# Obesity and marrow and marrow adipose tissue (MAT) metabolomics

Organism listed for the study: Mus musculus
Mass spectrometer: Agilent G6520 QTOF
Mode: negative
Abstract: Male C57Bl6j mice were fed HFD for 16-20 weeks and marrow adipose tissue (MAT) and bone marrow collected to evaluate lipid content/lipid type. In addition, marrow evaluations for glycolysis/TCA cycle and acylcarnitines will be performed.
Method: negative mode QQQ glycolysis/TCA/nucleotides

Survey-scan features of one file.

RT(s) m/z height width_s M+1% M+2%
960 579.331 9.3e2 22 - -
961 445.239 1.2e3 8 - -
961 253.013 1.2e3 11 - -
961 416.271 1.1e3 103 - -
961 475.277 8.4e2 9 - -
961 375.185 8.2e2 8 - -
962 504.288 1.5e3 25 - -
962 516.289 1.1e3 37 - -
962 261.058 1.1e3 15 - -
962 418.232 1.0e3 16 - -
962 275.111 7.8e2 6 - -
963 449.294 1.3e3 131 - -
963 233.061 1.1e3 42 - -
964 417.195 7.7e2 8 - -
965 545.298 9.2e2 40 - -
966 317.099 1.0e3 26 - -
966 421.221 9.5e2 7 - -
966 506.283 8.5e2 13 - -
967 491.276 1.1e3 7 - -
967 621.321 1.0e3 27 - -
967 605.347 9.4e2 43 - -
967 195.035 9.0e2 20 - -
967 511.283 7.7e2 19 - -
968 673.353 1.0e3 28 - -
968 518.288 7.7e2 11 - -
970 294.892 1.1e3 96 - -
970 543.290 9.7e2 18 - -
970 259.927 9.0e2 6 - -
970 352.861 8.9e2 22 - -
971 257.927 1.6e3 15 - -
971 341.034 1.2e3 94 - -
971 289.104 8.4e2 9 - -
971 415.182 7.9e2 14 - -
972 219.848 1.2e3 220 - -
972 499.280 1.2e3 67 - -
972 514.292 1.2e3 26 - -
972 177.041 7.5e2 23 - -
973 174.061 9.2e2 20 - -
973 235.924 8.9e2 35 - -
973 250.045 7.8e2 6 - -
